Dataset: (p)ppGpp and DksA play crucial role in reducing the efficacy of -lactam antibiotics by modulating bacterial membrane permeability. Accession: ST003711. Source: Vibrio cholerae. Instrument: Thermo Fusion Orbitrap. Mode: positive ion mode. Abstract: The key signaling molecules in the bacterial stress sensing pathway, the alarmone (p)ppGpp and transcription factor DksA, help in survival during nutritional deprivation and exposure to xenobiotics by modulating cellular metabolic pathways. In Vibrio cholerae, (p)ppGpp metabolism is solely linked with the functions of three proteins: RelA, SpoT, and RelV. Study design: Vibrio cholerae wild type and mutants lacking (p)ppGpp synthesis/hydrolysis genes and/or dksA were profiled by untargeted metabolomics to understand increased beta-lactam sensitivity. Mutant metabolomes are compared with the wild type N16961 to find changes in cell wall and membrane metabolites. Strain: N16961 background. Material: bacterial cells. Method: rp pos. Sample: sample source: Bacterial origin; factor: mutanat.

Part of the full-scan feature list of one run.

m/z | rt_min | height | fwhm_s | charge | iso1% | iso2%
348.1595 | 6.78 | 6.8e3 | 48 | - | - | -
139.0503 | 6.78 | 4.9e3 | 46 | - | - | -
675.3296 | 6.81 | 1.3e4 | 7 | 2 | 91 | -
225.0606 | 6.81 | 5.0e3 | 25 | - | - | -
467.1021 | 6.84 | 2.7e4 | 328 | - | - | -
171.0992 | 6.84 | 1.8e4 | 11 | - | - | -
392.2180 | 6.84 | 1.6e4 | 7 | - | - | -
183.1015 | 6.84 | 1.1e4 | 35 | - | - | -
181.0407 | 6.84 | 6.2e3 | 7 | - | - | -
302.1445 | 6.84 | 5.1e3 | 12 | - | - | -
176.9845 | 6.84 | 4.9e3 | 18 | - | - | -
181.0859 | 6.84 | 4.5e3 | 9 | - | - | -
209.0785 | 6.84 | 4.5e3 | 21 | - | - | -
154.9557 | 6.84 | 4.4e3 | 35 | - | - | -
225.1472 | 6.84 | 4.4e3 | 14 | - | - | -
375.0951 | 6.84 | 4.2e3 | 14 | - | - | -
162.9914 | 6.87 | 4.2e4 | 39 | - | - | -
707.8624 | 6.87 | 2.5e4 | 9 | 2 | 72 | -
234.1781 | 6.87 | 1.9e4 | 174 | - | - | -
401.2760 | 6.87 | 1.3e4 | 7 | - | - | -
289.2737 | 6.87 | 1.3e4 | 66 | - | - | -
165.1274 | 6.87 | 6.6e3 | 82 | - | - | -
196.0029 | 6.87 | 5.0e3 | 11 | - | - | -
164.1363 | 6.87 | 4.0e3 | 19 | - | - | -
346.1974 | 6.90 | 3.3e4 | 12 | 1 | 19 | -
477.1464 | 6.90 | 2.8e4 | 316 | - | - | -
302.2075 | 6.90 | 9.7e3 | 16 | - | - | -
187.0965 | 6.90 | 6.1e3 | 108 | - | - | -
136.0758 | 6.90 | 5.1e3 | 18 | - | - | -
428.3818 | 6.90 | 4.6e3 | 25 | - | - | -
657.3931 | 6.93 | 3.4e4 | 5 | - | - | -
175.1329 | 6.93 | 7.7e3 | 293 | - | - | -
458.2973 | 6.93 | 6.7e3 | 9 | - | - | -
157.0261 | 6.93 | 5.5e3 | 7 | - | - | -
513.7646 | 6.96 | 4.3e4 | 5 | - | - | -
148.9757 | 6.96 | 2.3e4 | 9 | - | - | -
536.6178 | 6.96 | 2.1e4 | 7 | 3 | 78 | -
149.9974 | 6.96 | 8.8e3 | 254 | - | - | -
195.0630 | 6.96 | 7.6e3 | 18 | - | - | -
116.0166 | 6.96 | 5.8e3 | 60 | - | - | -
146.0812 | 6.96 | 5.3e3 | 179 | - | - | -
223.0958 | 6.96 | 4.2e3 | 14 | - | - | -
265.2163 | 6.96 | 3.5e3 | 11 | - | - | -
359.2290 | 6.99 | 3.3e4 | 7 | - | - | -
135.0441 | 6.99 | 1.2e4 | 18 | - | - | -
115.0391 | 6.99 | 5.2e3 | 20 | - | - | -
597.6783 | 6.99 | 5.1e3 | 12 | - | - | -
168.0080 | 6.99 | 4.6e3 | 9 | - | - | -
284.9287 | 6.99 | 4.4e3 | 11 | - | - | -
194.1468 | 6.99 | 4.3e3 | 18 | - | - | -
711.3729 | 7.02 | 3.3e4 | 9 | - | - | -
153.0910 | 7.02 | 1.2e4 | 142 | - | - | -
142.9494 | 7.02 | 5.2e3 | 20 | - | - | -
533.7255 | 7.04 | 4.4e4 | 7 | - | - | -
394.1974 | 7.04 | 2.2e4 | 7 | - | - | -
469.0992 | 7.04 | 5.1e3 | 37 | - | - | -
149.9610 | 7.04 | 4.6e3 | 12 | - | - | -
207.0992 | 7.04 | 4.2e3 | 9 | - | - | -
502.2874 | 7.07 | 2.3e4 | 7 | - | - | -
432.5160 | 7.07 | 7.0e3 | 16 | - | - | -
227.1643 | 7.07 | 5.9e3 | 69 | - | - | -
181.0020 | 7.07 | 5.7e3 | 144 | - | - | -
205.1223 | 7.07 | 4.2e3 | 14 | - | - | -
551.7983 | 7.10 | 2.5e4 | 14 | 2 | 57 | -
289.1622 | 7.10 | 2.2e4 | 5 | - | - | -
209.1148 | 7.10 | 2.0e4 | 11 | - | - | -
165.0907 | 7.10 | 1.4e4 | 11 | - | - | -
171.1016 | 7.10 | 1.3e4 | 46 | - | - | -
172.1414 | 7.10 | 5.5e3 | 18 | - | - | -
520.1391 | 7.10 | 4.7e3 | 16 | - | - | -
145.0860 | 7.10 | 3.8e3 | 9 | - | - | -
412.2397 | 7.13 | 2.1e4 | 7 | - | - | -
751.3758 | 7.13 | 9.5e3 | 7 | - | - | -
372.1060 | 7.13 | 8.4e3 | 18 | - | - | -
167.0680 | 7.13 | 7.6e3 | 94 | - | - | -
257.1359 | 7.13 | 5.0e3 | 25 | - | - | -
574.2623 | 7.16 | 1.7e4 | 9 | - | - | -
527.3190 | 7.16 | 1.3e4 | 7 | - | - | -
417.2346 | 7.16 | 1.1e4 | 11 | - | - | -
342.2389 | 7.16 | 1.0e4 | 18 | - | - | -
543.3140 | 7.16 | 9.0e3 | 9 | - | - | -
761.4088 | 7.19 | 1.6e4 | 5 | - | - | -
647.3614 | 7.19 | 1.4e4 | 9 | - | - | -
281.2476 | 7.19 | 5.5e3 | 83 | - | - | -
318.1813 | 7.22 | 4.4e4 | 7 | - | - | -
583.6386 | 7.22 | 2.1e4 | 5 | - | - | -
506.2673 | 7.22 | 1.4e4 | 9 | - | - | -
165.0910 | 7.22 | 1.3e4 | 14 | - | - | -
185.0808 | 7.22 | 1.1e4 | 25 | - | - | -
145.0496 | 7.22 | 5.1e3 | 39 | - | - | -
236.6784 | 7.25 | 4.4e4 | 7 | 2 | 29 | -
127.0755 | 7.25 | 2.6e4 | 67 | - | - | -
235.0941 | 7.25 | 1.1e4 | 9 | - | - | -
128.1071 | 7.25 | 5.9e3 | 64 | - | - | -
226.1591 | 7.25 | 5.5e3 | 27 | - | - | -
81.0530 | 7.25 | 5.0e3 | 14 | - | - | -
405.1245 | 7.28 | 5.8e3 | 20 | - | - | -
187.0965 | 7.28 | 5.2e3 | 44 | - | - | -
134.0380 | 7.28 | 4.8e3 | 74 | - | - | -
380.1816 | 7.31 | 3.3e4 | 7 | - | - | -
528.3031 | 7.31 | 2.7e4 | 5 | - | - | -
431.2501 | 7.31 | 1.7e4 | 12 | - | - | -
451.2181 | 7.31 | 1.7e4 | 9 | - | - | -
277.2650 | 7.31 | 1.0e4 | 314 | - | - | -
253.2164 | 7.31 | 8.5e3 | 149 | - | - | -
70.9806 | 7.31 | 5.8e3 | 35 | - | - | -
159.9823 | 7.31 | 5.4e3 | 18 | - | - | -
154.9557 | 7.31 | 4.6e3 | 21 | - | - | -
141.0547 | 7.31 | 4.2e3 | 14 | - | - | -
413.2759 | 7.34 | 1.0e4 | 14 | - | - | -
205.0119 | 7.34 | 9.5e3 | 133 | - | - | -
243.1956 | 7.34 | 5.1e3 | 11 | - | - | -
225.1482 | 7.34 | 3.8e3 | 11 | - | - | -
540.2898 | 7.37 | 2.1e4 | 7 | - | - | -
468.1020 | 7.37 | 6.8e3 | 18 | - | - | -
554.3018 | 7.37 | 5.1e3 | 12 | - | - | -
163.1118 | 7.37 | 4.7e3 | 14 | - | - | -
162.9737 | 7.37 | 4.5e3 | 9 | - | - | -
129.0911 | 7.40 | 1.9e4 | 461 | - | - | -
213.0733 | 7.40 | 1.4e4 | 14 | - | - | -
146.0812 | 7.40 | 5.4e3 | 25 | - | - | -
151.9746 | 7.40 | 5.3e3 | 43 | - | - | -
151.0751 | 7.40 | 4.9e3 | 12 | - | - | -
203.1642 | 7.43 | 6.6e3 | 114 | - | - | -
257.1357 | 7.43 | 4.6e3 | 12 | - | - | -
714.8576 | 7.46 | 4.1e4 | 7 | 2 | 86 | -
628.9812 | 7.46 | 3.2e4 | 7 | 3 | 83 | -
234.1337 | 7.46 | 2.7e4 | 7 | - | - | -
602.3397 | 7.46 | 1.6e4 | 7 | - | - | -
332.2180 | 7.46 | 1.6e4 | 7 | - | - | -
173.0799 | 7.46 | 7.5e3 | 92 | - | - | -
131.9614 | 7.46 | 4.6e3 | 14 | - | - | -
375.7109 | 7.49 | 1.7e4 | 7 | - | - | -
217.0472 | 7.49 | 9.2e3 | 12 | - | - | -
359.3157 | 7.49 | 5.9e3 | 18 | - | - | -
279.1204 | 7.49 | 5.6e3 | 18 | - | - | -
116.0165 | 7.49 | 5.2e3 | 18 | - | - | -
93.0700 | 7.49 | 5.0e3 | 12 | - | - | -
445.2659 | 7.52 | 1.6e4 | 12 | - | - | -
334.7264 | 7.52 | 1.4e4 | 12 | - | - | -
601.3556 | 7.52 | 1.2e4 | 9 | - | - | -
182.0813 | 7.52 | 8.4e3 | 9 | - | - | -
225.1851 | 7.52 | 6.1e3 | 41 | - | - | -
682.8461 | 7.55 | 3.2e4 | 5 | - | - | -
601.3252 | 7.55 | 2.5e4 | 5 | - | - | -
302.2075 | 7.55 | 1.9e4 | 9 | - | - | -
560.3286 | 7.55 | 7.3e3 | 11 | - | - | -
129.0546 | 7.55 | 5.2e3 | 39 | - | - | -
206.0668 | 7.55 | 4.7e3 | 35 | - | - | -
159.0652 | 7.58 | 4.2e4 | 7 | - | - | -
602.3505 | 7.58 | 1.7e4 | 5 | - | - | -
191.0679 | 7.58 | 1.1e4 | 9 | - | - | -
431.2866 | 7.58 | 9.7e3 | 7 | - | - | -
113.0190 | 7.58 | 6.7e3 | 172 | - | - | -
203.1795 | 7.58 | 5.3e3 | 50 | - | - | -
153.0069 | 7.58 | 5.2e3 | 30 | - | - | -
869.9520 | 7.61 | 4.3e4 | 7 | - | - | -
360.2130 | 7.61 | 3.5e4 | 11 | - | - | -
755.3990 | 7.61 | 2.9e4 | 5 | - | - | -
342.2388 | 7.61 | 2.6e4 | 11 | - | - | -
425.2759 | 7.61 | 2.5e4 | 7 | - | - | -
169.0860 | 7.61 | 1.0e4 | 89 | - | - | -
250.9032 | 7.61 | 5.8e3 | 23 | - | - | -
444.2454 | 7.64 | 3.9e4 | 5 | - | - | -
162.9914 | 7.64 | 3.6e4 | 30 | - | - | -
193.0836 | 7.64 | 1.4e4 | 9 | - | - | -
401.2760 | 7.64 | 1.2e4 | 9 | - | - | -
175.0731 | 7.64 | 8.3e3 | 7 | - | - | -
179.1431 | 7.64 | 8.0e3 | 35 | - | - | -
211.1329 | 7.64 | 5.9e3 | 25 | - | - | -
194.1469 | 7.64 | 4.6e3 | 21 | - | - | -
131.0704 | 7.64 | 4.6e3 | 18 | - | - | -
499.5784 | 7.67 | 4.5e4 | 7 | - | - | -
503.3064 | 7.67 | 3.9e4 | 7 | - | - | -
711.3774 | 7.67 | 2.4e4 | 5 | - | - | -
153.0911 | 7.67 | 1.9e4 | 39 | - | - | -
165.0910 | 7.67 | 1.3e4 | 78 | - | - | -
137.0598 | 7.67 | 4.8e3 | 25 | - | - | -
344.2545 | 7.70 | 3.6e4 | 12 | - | - | -
262.0744 | 7.70 | 2.8e4 | 7 | - | - | -
284.0564 | 7.70 | 2.3e4 | 7 | - | - | -
155.0703 | 7.70 | 7.2e3 | 213 | - | - | -
404.1273 | 7.70 | 7.1e3 | 32 | - | - | -
93.0700 | 7.70 | 5.8e3 | 11 | - | - | -
771.9014 | 7.72 | 2.3e4 | 5 | - | - | -
593.3185 | 7.72 | 1.7e4 | 7 | - | - | -
86.0602 | 7.72 | 6.7e3 | 98 | - | - | -
199.0965 | 7.72 | 6.6e3 | 18 | - | - | -
658.3643 | 7.75 | 4.1e4 | 5 | 2 | 66 | -
457.2481 | 7.75 | 3.6e4 | 7 | - | - | -
197.0785 | 7.75 | 3.2e4 | 7 | - | - | -
374.2287 | 7.75 | 1.9e4 | 9 | - | - | -
151.0751 | 7.75 | 5.8e3 | 23 | - | - | -
569.3142 | 7.78 | 4.4e4 | 5 | - | - | -
547.3326 | 7.78 | 4.0e4 | 5 | - | - | -
183.0628 | 7.78 | 2.8e4 | 9 | - | - | -
346.2337 | 7.78 | 2.4e4 | 9 | - | - | -
427.2916 | 7.78 | 1.1e4 | 11 | - | - | -
203.1278 | 7.78 | 8.3e3 | 21 | - | - | -
144.9809 | 7.78 | 6.3e3 | 16 | - | - | -
173.0809 | 7.78 | 3.9e3 | 16 | - | - | -
875.4356 | 7.81 | 2.8e4 | 5 | - | - | -
394.1975 | 7.81 | 2.6e4 | 7 | - | - | -
760.7344 | 7.81 | 1.3e4 | 7 | - | - | -
618.3248 | 7.81 | 1.2e4 | 12 | - | - | -
150.0156 | 7.81 | 5.0e3 | 14 | - | - | -
177.1121 | 7.84 | 2.6e4 | 11 | - | - | -
148.9757 | 7.84 | 1.6e4 | 16 | - | - | -
652.6669 | 7.84 | 1.4e4 | 5 | - | - | -
473.2968 | 7.84 | 1.2e4 | 11 | - | - | -
131.1068 | 7.84 | 1.1e4 | 12 | - | - | -
479.1434 | 7.84 | 6.6e3 | 36 | - | - | -
172.9787 | 7.84 | 5.3e3 | 18 | - | - | -
622.3260 | 7.87 | 1.2e4 | 7 | - | - | -
498.3286 | 7.87 | 1.1e4 | 9 | - | - | -
218.0281 | 7.87 | 9.5e3 | 14 | - | - | -
288.2251 | 7.87 | 8.4e3 | 248 | - | - | -
122.0094 | 7.87 | 5.8e3 | 20 | - | - | -
282.2793 | 7.87 | 5.5e3 | 44 | - | - | -
112.0758 | 7.87 | 3.9e3 | 18 | - | - | -
197.0178 | 7.90 | 3.9e4 | 16 | - | - | -
155.0295 | 7.90 | 3.3e4 | 177 | - | - | -
541.2512 | 7.90 | 3.1e4 | 5 | - | - | -
193.0836 | 7.90 | 1.8e4 | 9 | - | - | -
118.0686 | 7.90 | 8.9e3 | 232 | - | - | -
376.2231 | 7.90 | 8.7e3 | 11 | - | - | -
433.2447 | 7.90 | 7.6e3 | 9 | - | - | -
421.3223 | 7.90 | 6.8e3 | 43 | - | - | -
158.0125 | 7.90 | 4.0e3 | 20 | - | - | -
611.1973 | 7.93 | 4.1e4 | 7 | - | - | -
575.3190 | 7.93 | 3.9e4 | 5 | - | - | -
633.1792 | 7.93 | 3.3e4 | 7 | - | - | -
205.0856 | 7.93 | 1.2e4 | 16 | - | - | -
195.0628 | 7.93 | 1.0e4 | 14 | - | - | -
137.0594 | 7.93 | 9.1e3 | 20 | - | - | -
567.3196 | 7.96 | 2.6e4 | 7 | - | - | -
448.2901 | 7.96 | 2.3e4 | 7 | 2 | 40 | -
207.0992 | 7.96 | 2.3e4 | 7 | - | - | -
378.2388 | 7.96 | 2.1e4 | 9 | - | - | -
671.9010 | 7.96 | 1.6e4 | 7 | 2 | 58 | -
471.2814 | 7.96 | 1.4e4 | 7 | - | - | -
271.1178 | 7.96 | 8.0e3 | 7 | - | - | -
365.1056 | 7.96 | 5.1e3 | 23 | - | - | -
657.8668 | 7.99 | 3.7e4 | 5 | 2 | 88 | -
463.2526 | 7.99 | 3.2e4 | 11 | - | - | -
652.4114 | 7.99 | 2.6e4 | 5 | - | - | -
443.2865 | 7.99 | 2.4e4 | 7 | - | - | -
247.0941 | 7.99 | 1.6e4 | 9 | - | - | -
225.1123 | 7.99 | 1.1e4 | 14 | - | - | -
459.2813 | 7.99 | 8.7e3 | 9 | - | - | -
439.2915 | 7.99 | 8.5e3 | 11 | - | - | -
208.1777 | 7.99 | 6.2e3 | 75 | - | - | -
299.1264 | 7.99 | 5.2e3 | 55 | - | - | -
224.0633 | 7.99 | 4.0e3 | 12 | - | - | -
621.6997 | 8.02 | 2.7e4 | 11 | 3 | 90 | -
141.0139 | 8.02 | 1.8e4 | 167 | - | - | -
329.1572 | 8.02 | 9.6e3 | 12 | - | - | -
197.1900 | 8.02 | 5.0e3 | 28 | - | - | -
347.2041 | 8.05 | 4.4e4 | 9 | - | - | -
141.0910 | 8.05 | 2.1e4 | 32 | - | - | -
325.2222 | 8.05 | 1.5e4 | 9 | - | - | -
533.3429 | 8.05 | 1.5e4 | 7 | - | - | -
358.2701 | 8.08 | 1.8e4 | 9 | - | - | -
213.1486 | 8.08 | 6.3e3 | 21 | - | - | -
81.0530 | 8.08 | 6.1e3 | 43 | - | - | -
167.0697 | 8.08 | 5.7e3 | 20 | - | - | -
146.0812 | 8.08 | 5.1e3 | 14 | - | - | -
288.2534 | 8.11 | 4.4e4 | 12 | 1 | 16 | -
149.0962 | 8.11 | 3.7e4 | 11 | - | - | -
852.3919 | 8.11 | 2.5e4 | 5 | - | - | -
135.0805 | 8.11 | 2.3e4 | 9 | - | - | -
153.0542 | 8.11 | 9.2e3 | 16 | - | - | -
149.1326 | 8.11 | 5.3e3 | 25 | - | - | -
165.0758 | 8.14 | 3.3e4 | 7 | - | - | -
337.1050 | 8.14 | 2.1e4 | 7 | - | - | -
216.1959 | 8.14 | 1.7e4 | 7 | - | - | -
181.0836 | 8.14 | 9.7e3 | 57 | - | - | -
241.2040 | 8.17 | 2.7e4 | 12 | - | - | -
164.1046 | 8.17 | 1.7e4 | 16 | - | - | -
441.3074 | 8.17 | 1.5e4 | 9 | - | - | -
728.4178 | 8.17 | 7.8e3 | 9 | - | - | -
229.1422 | 8.17 | 6.1e3 | 12 | - | - | -
282.2793 | 8.17 | 5.9e3 | 14 | - | - | -
127.0347 | 8.20 | 3.6e4 | 204 | - | - | -
588.3028 | 8.20 | 1.6e4 | 7 | - | - | -
81.0172 | 8.20 | 7.1e3 | 64 | - | - | -
251.1853 | 8.23 | 3.4e4 | 259 | - | - | -
273.1672 | 8.23 | 2.2e4 | 16 | - | - | -
111.0441 | 8.23 | 5.7e3 | 11 | - | - | -
134.0380 | 8.23 | 5.1e3 | 20 | - | - | -
112.0758 | 8.23 | 4.1e3 | 11 | - | - | -
89.0598 | 8.26 | 4.1e4 | 11 | - | - | -
247.0853 | 8.26 | 2.4e4 | 7 | - | - | -
229.0505 | 8.26 | 2.3e4 | 9 | - | - | -
148.9758 | 8.26 | 1.6e4 | 87 | - | - | -
244.2272 | 8.26 | 1.4e4 | 16 | - | - | -
273.0734 | 8.26 | 1.0e4 | 11 | - | - | -
567.2990 | 8.26 | 9.8e3 | 7 | - | - | -
183.0649 | 8.26 | 9.4e3 | 11 | - | - | -
221.1165 | 8.26 | 5.9e3 | 30 | - | - | -
180.1595 | 8.29 | 2.6e4 | 7 | - | - | -
586.8341 | 8.29 | 1.7e4 | 7 | 2 | 43 | -
107.0856 | 8.29 | 1.4e4 | 71 | - | - | -
589.3127 | 8.29 | 1.3e4 | 7 | - | - | -
317.2437 | 8.29 | 6.1e3 | 14 | - | - | -
835.4413 | 8.32 | 3.9e4 | 5 | - | - | -
191.1043 | 8.32 | 2.6e4 | 11 | - | - | -
608.8474 | 8.32 | 2.2e4 | 5 | - | - | -
167.1067 | 8.32 | 2.0e4 | 27 | - | - | -
611.3250 | 8.32 | 1.6e4 | 9 | - | - | -
205.0858 | 8.32 | 1.2e4 | 27 | - | - | -
455.3228 | 8.32 | 9.3e3 | 11 | - | - | -
207.0685 | 8.32 | 6.7e3 | 11 | - | - | -
277.1047 | 8.32 | 6.2e3 | 9 | - | - | -
179.1431 | 8.32 | 4.8e3 | 11 | - | - | -
290.2690 | 8.35 | 3.4e4 | 16 | - | - | -
217.1435 | 8.35 | 3.0e4 | 7 | - | - | -
189.1121 | 8.35 | 2.1e4 | 7 | - | - | -
633.3382 | 8.35 | 1.3e4 | 7 | - | - | -
630.8606 | 8.35 | 1.3e4 | 9 | - | - | -
171.1016 | 8.35 | 1.3e4 | 67 | - | - | -
470.2808 | 8.35 | 1.2e4 | 7 | - | - | -
81.0530 | 8.35 | 7.3e3 | 43 | - | - | -
93.0700 | 8.35 | 4.9e3 | 12 | - | - | -
211.1329 | 8.38 | 2.3e4 | 21 | - | - | -
750.1884 | 8.38 | 2.2e4 | 7 | - | - | -
203.1277 | 8.38 | 1.9e4 | 12 | - | - | -
141.0911 | 8.38 | 1.7e4 | 32 | - | - | -
841.4160 | 8.38 | 1.7e4 | 11 | - | - | -
633.3695 | 8.38 | 1.5e4 | 9 | - | - | -
94.0653 | 8.38 | 1.4e4 | 137 | - | - | -
163.0605 | 8.38 | 1.4e4 | 16 | - | - | -
655.3510 | 8.38 | 1.3e4 | 7 | - | - | -
653.3752 | 8.38 | 1.0e4 | 7 | - | - | -
181.0711 | 8.38 | 8.2e3 | 23 | - | - | -
231.0992 | 8.38 | 7.7e3 | 20 | - | - | -
195.1016 | 8.38 | 6.0e3 | 28 | - | - | -
227.1254 | 8.41 | 3.7e4 | 9 | - | - | -
195.0992 | 8.41 | 2.3e4 | 20 | - | - | -
246.2428 | 8.41 | 1.7e4 | 12 | - | - | -
192.0085 | 8.41 | 5.1e3 | 36 | - | - | -
306.2639 | 8.44 | 4.3e4 | 14 | 1 | 21 | -
740.8884 | 8.44 | 3.4e4 | 5 | - | - | -
195.0652 | 8.44 | 2.3e4 | 5 | - | - | -
136.0216 | 8.44 | 1.9e4 | 71 | - | - | -
677.3646 | 8.44 | 1.5e4 | 7 | - | - | -
191.9720 | 8.44 | 1.3e4 | 89 | - | - | -
166.0355 | 8.44 | 1.1e4 | 28 | - | - | -
712.0489 | 8.44 | 6.5e3 | 14 | - | - | -
116.0529 | 8.44 | 6.2e3 | 18 | - | - | -
151.0753 | 8.44 | 6.1e3 | 34 | - | - | -
180.0512 | 8.46 | 2.7e4 | 35 | - | - | -
120.9809 | 8.46 | 1.5e4 | 32 | - | - | -
125.9863 | 8.46 | 1.5e4 | 161 | - | - | -
229.1410 | 8.46 | 1.2e4 | 7 | - | - | -
123.0034 | 8.46 | 1.0e4 | 160 | - | - | -
159.9823 | 8.46 | 9.2e3 | 108 | - | - | -
149.9974 | 8.46 | 7.0e3 | 44 | - | - | -
282.2792 | 8.46 | 6.6e3 | 53 | - | - | -
225.1477 | 8.46 | 5.7e3 | 20 | - | - | -
205.1224 | 8.49 | 6.2e3 | 48 | - | - | -
289.1048 | 8.49 | 5.9e3 | 18 | - | - | -
177.0891 | 8.49 | 5.5e3 | 9 | - | - | -
136.9896 | 8.52 | 2.7e4 | 82 | - | - | -
243.0992 | 8.52 | 9.3e3 | 7 | - | - | -
159.9692 | 8.52 | 8.7e3 | 103 | - | - | -
455.1315 | 8.52 | 8.6e3 | 9 | - | - | -
185.0804 | 8.52 | 7.1e3 | 27 | - | - | -
405.2461 | 8.55 | 2.8e4 | 9 | - | - | -
683.3689 | 8.55 | 2.0e4 | 5 | - | - | -
140.0319 | 8.55 | 1.3e4 | 199 | - | - | -
383.2641 | 8.55 | 1.2e4 | 11 | - | - | -
317.1360 | 8.55 | 1.1e4 | 14 | - | - | -
776.4137 | 8.55 | 7.4e3 | 9 | - | - | -
319.1416 | 8.55 | 6.6e3 | 16 | - | - | -
141.9587 | 8.58 | 3.7e4 | 117 | - | - | -
471.1262 | 8.58 | 2.3e4 | 7 | - | - | -
205.0860 | 8.58 | 1.4e4 | 57 | - | - | -
235.0954 | 8.58 | 9.1e3 | 18 | - | - | -
307.1145 | 8.58 | 8.3e3 | 9 | - | - | -
150.0156 | 8.58 | 6.2e3 | 43 | - | - | -
256.0792 | 8.58 | 5.8e3 | 12 | - | - | -
359.3157 | 8.58 | 4.9e3 | 21 | - | - | -
117.1023 | 8.58 | 4.8e3 | 34 | - | - | -
137.0296 | 8.58 | 4.7e3 | 11 | - | - | -
104.9635 | 8.61 | 2.2e4 | 133 | - | - | -
191.1043 | 8.61 | 2.2e4 | 11 | - | - | -
202.0331 | 8.61 | 1.6e4 | 23 | - | - | -
251.1252 | 8.61 | 1.5e4 | 18 | - | - | -
257.0785 | 8.61 | 1.0e4 | 9 | - | - | -
281.1384 | 8.61 | 9.3e3 | 14 | - | - | -
259.0941 | 8.61 | 8.0e3 | 7 | - | - | -
291.1202 | 8.61 | 7.1e3 | 11 | - | - | -
303.1203 | 8.64 | 3.5e4 | 11 | - | - | -
288.2534 | 8.64 | 3.1e4 | 9 | - | - | -
273.2425 | 8.64 | 1.2e4 | 337 | - | - | -
275.0890 | 8.64 | 7.7e3 | 27 | - | - | -
213.1482 | 8.64 | 7.7e3 | 21 | - | - | -
207.1370 | 8.64 | 7.6e3 | 34 | - | - | -
178.9638 | 8.64 | 5.6e3 | 39 | - | - | -
